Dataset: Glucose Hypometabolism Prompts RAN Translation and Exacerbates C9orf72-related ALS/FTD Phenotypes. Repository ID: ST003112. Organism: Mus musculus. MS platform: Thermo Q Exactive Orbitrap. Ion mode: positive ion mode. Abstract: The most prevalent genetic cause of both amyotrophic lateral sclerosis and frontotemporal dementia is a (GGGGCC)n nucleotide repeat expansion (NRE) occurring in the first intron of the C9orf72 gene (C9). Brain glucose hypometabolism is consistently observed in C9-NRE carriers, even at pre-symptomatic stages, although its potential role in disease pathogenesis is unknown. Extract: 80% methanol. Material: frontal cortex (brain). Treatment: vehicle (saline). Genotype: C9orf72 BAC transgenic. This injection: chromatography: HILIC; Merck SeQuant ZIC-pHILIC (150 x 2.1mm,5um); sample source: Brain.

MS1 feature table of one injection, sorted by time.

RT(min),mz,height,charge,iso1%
8.44,291.025,3.2e4,-,-
8.44,131.118,3.0e4,-,-
8.44,235.080,2.9e4,-,-
8.44,153.066,2.6e4,-,-
8.46,143.081,3.3e5,-,-
8.46,175.022,2.1e5,-,-
8.46,174.013,1.3e5,-,-
8.46,280.138,8.2e4,-,-
8.46,215.063,7.7e4,-,-
8.46,156.076,6.1e4,-,-
8.46,168.065,3.4e4,-,-
8.46,338.064,3.3e4,-,-
8.48,189.123,2.3e5,-,-
8.48,130.050,1.8e5,-,-
8.48,310.175,1.3e5,-,-
8.48,141.065,1.3e5,-,-
8.48,369.212,9.1e4,-,-
8.48,227.113,7.1e4,-,-
8.48,114.055,5.5e4,-,-
8.50,179.063,6.7e4,-,-
8.50,112.075,5.3e4,-,-
8.50,153.102,3.3e4,-,-
8.50,357.212,2.3e4,-,-
8.52,175.107,4.0e5,-,-
8.52,248.169,7.1e4,-,-
8.52,684.201,4.0e4,-,-
8.54,95.060,4.4e5,-,-
8.54,182.117,1.9e5,-,-
8.54,184.094,1.8e5,-,-
8.54,199.180,8.7e4,-,-
8.54,155.081,6.4e4,-,-
8.54,155.118,6.4e4,-,-
8.54,185.021,6.2e4,-,-
8.54,129.065,5.8e4,-,-
8.56,212.127,2.7e5,-,-
8.60,221.185,9.5e4,-,-
8.60,149.071,7.0e4,-,-
8.60,233.050,4.3e4,-,-
8.62,245.180,1.6e5,-,-
8.62,249.217,9.5e4,-,-
8.62,610.182,5.8e4,-,-
8.62,172.060,5.2e4,-,-
8.64,107.966,9.3e4,-,-
8.66,118.122,5.9e4,-,-
8.66,184.045,5.7e4,-,-
8.68,104.113,3.4e5,-,-
8.68,104.117,2.2e5,-,-
8.68,124.075,1.7e5,-,-
8.68,104.095,1.5e5,-,-
8.68,103.992,5.0e4,-,-
8.68,136.021,2.7e4,-,-
8.70,147.117,2.0e5,-,-
8.70,166.051,1.3e5,-,-
8.70,139.017,7.3e4,-,-
8.70,179.063,6.8e4,-,-
8.70,124.112,5.8e4,-,-
8.70,207.077,5.8e4,-,-
8.70,343.057,4.7e4,-,-
8.70,148.993,4.3e4,-,-
8.72,119.049,1.4e5,-,-
8.72,144.102,1.4e5,-,-
8.72,180.044,6.5e4,-,-
8.72,262.981,5.6e4,-,-
8.72,137.065,4.7e4,-,-
8.72,311.022,4.3e4,-,-
8.72,96.063,3.9e4,-,-
8.72,84.057,3.7e4,-,-
8.74,123.044,2.8e5,-,-
8.74,217.154,1.8e5,-,-
8.74,169.079,6.9e4,-,-
8.76,226.044,3.2e5,1,10
8.76,116.107,3.0e5,-,-
8.76,147.044,1.5e5,-,-
8.76,162.106,1.4e5,-,-
8.76,104.121,1.0e5,-,-
8.76,118.065,1.0e5,-,-
8.76,389.344,8.3e4,-,-
8.76,144.047,8.0e4,-,-
8.76,150.112,7.0e4,-,-
8.76,145.133,6.2e4,-,-
8.76,321.075,5.7e4,-,-
8.76,164.070,5.3e4,-,-
8.76,208.990,4.4e4,-,-
8.76,429.100,4.3e4,-,-
8.76,84.044,3.9e4,-,-
8.76,327.079,3.4e4,-,-
8.76,302.030,3.2e4,-,-
8.76,368.055,2.9e4,-,-
8.76,423.082,2.8e4,-,-
8.78,223.107,1.6e5,-,-
8.78,122.071,1.1e5,-,-
8.78,261.143,7.5e4,-,-
8.78,183.061,6.1e4,-,-
8.78,120.102,4.9e4,-,-
8.78,405.198,3.4e4,-,-
8.78,159.099,3.1e4,-,-
8.78,137.059,3.0e4,-,-
8.78,183.078,2.9e4,-,-
8.78,227.042,2.3e4,-,-
8.80,144.065,2.7e5,-,-
